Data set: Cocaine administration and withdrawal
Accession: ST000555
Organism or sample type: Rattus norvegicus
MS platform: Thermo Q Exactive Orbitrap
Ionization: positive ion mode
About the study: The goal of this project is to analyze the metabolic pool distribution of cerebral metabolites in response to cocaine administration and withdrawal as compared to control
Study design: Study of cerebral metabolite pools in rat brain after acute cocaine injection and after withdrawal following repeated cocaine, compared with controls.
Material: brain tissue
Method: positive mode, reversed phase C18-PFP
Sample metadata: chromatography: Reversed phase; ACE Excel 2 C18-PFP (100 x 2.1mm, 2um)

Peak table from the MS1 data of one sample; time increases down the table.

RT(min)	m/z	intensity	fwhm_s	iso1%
5.70	274.6	3.6e4	9	-
5.70	619.5	3.6e4	8	-
5.70	672.9	3.5e4	2	-
5.70	943.7	3.3e4	3	67
5.71	745.3	4.4e4	2	-
5.71	549.2	3.9e4	3	-
5.72	283.2	4.3e4	3	-
5.73	369.6	1.1e5	2	-
5.74	721.3	1.2e5	2	39
5.74	361.3	1.0e5	2	27
5.74	308.2	6.0e4	5	31
5.74	372.2	5.7e4	3	-
5.74	441.3	3.6e4	11	-
5.74	440.2	3.5e4	2	-
5.74	817.1	3.3e4	5	-
5.74	383.4	3.2e4	6	-
5.74	217.2	3.2e4	23	-
5.75	370.3	5.4e4	3	-
5.75	720.5	3.9e4	3	-
5.76	809.2	7.5e4	4	36
5.76	324.2	7.2e4	2	-
5.76	798.0	9.7e4	4	44
5.76	809.7	5.2e4	5	-
5.76	314.3	3.7e4	5	-
5.77	315.1	8.4e4	3	34
5.77	805.7	3.7e4	3	67
5.77	329.3	3.5e4	10	-
5.77	268.2	3.3e4	8	-
5.78	180.2	9.0e4	6	-
5.78	256.9	8.5e4	9	-
5.78	268.9	3.8e4	5	-
5.78	191.2	3.8e4	13	-
5.78	254.7	3.4e4	7	-
5.78	305.3	3.2e4	3	-
5.79	332.1	7.4e4	3	-
5.79	164.9	6.8e4	8	-
5.79	129.2	4.1e4	23	-
5.79	274.3	3.6e4	14	-
5.82	611.3	1.2e5	5	40
5.82	356.2	9.5e4	3	-
5.82	598.6	7.4e4	3	-
5.82	382.8	6.9e4	4	-
5.82	602.3	6.6e4	6	-
5.82	633.4	6.0e4	6	65
5.82	606.3	5.8e4	14	-
5.82	638.3	4.6e4	4	-
5.82	339.3	4.4e4	4	-
5.82	613.6	4.4e4	9	-
5.82	365.3	4.3e4	3	-
5.82	675.6	4.1e4	2	-
5.82	384.1	4.0e4	7	-
5.82	556.3	3.8e4	5	-
5.82	467.0	3.7e4	4	-
5.82	908.2	3.6e4	8	-
5.82	554.3	3.2e4	3	-
5.82	163.2	3.2e4	18	-
5.82	374.9	7.7e4	2	-
5.82	607.5	7.4e4	6	-
5.82	599.5	6.3e4	3	-
5.82	736.4	6.3e4	3	-
5.82	385.0	6.0e4	3	-
5.82	600.5	5.7e4	4	53
5.82	406.3	5.6e4	4	-
5.82	584.2	4.9e4	4	-
5.82	591.5	4.7e4	3	-
5.82	387.1	4.4e4	2	-
5.82	671.6	4.3e4	3	-
5.82	467.3	4.2e4	8	-
5.82	301.2	3.9e4	5	-
5.82	635.4	3.8e4	4	-
5.82	632.6	3.7e4	5	-
5.82	881.6	3.6e4	9	-
5.82	461.4	3.6e4	3	-
5.82	589.4	3.5e4	3	-
5.82	586.2	3.5e4	7	-
5.82	672.7	3.3e4	4	-
5.82	616.5	3.3e4	5	-
5.82	885.4	3.2e4	4	-
5.83	815.7	1.1e5	2	53
5.83	284.4	6.2e4	4	-
5.83	383.2	5.6e4	4	-
5.83	408.4	5.3e4	3	-
5.83	466.3	4.9e4	3	-
5.83	663.5	3.6e4	5	67
5.83	593.3	3.6e4	5	-
5.83	632.1	3.6e4	3	-
5.83	684.3	3.5e4	3	-
5.83	105.1	3.4e4	3	-
5.83	452.4	3.3e4	4	-
5.84	405.7	7.5e4	2	-
5.85	596.4	6.2e4	5	-
5.85	696.5	4.2e4	5	-
5.85	642.3	3.7e4	7	-
5.85	643.3	3.5e4	3	-
5.85	793.6	3.2e4	6	-
5.85	492.6	5.6e4	4	-
5.85	390.4	5.0e4	4	-
5.85	379.2	4.2e4	4	-
5.85	697.5	3.8e4	3	-
5.85	707.5	3.5e4	4	-
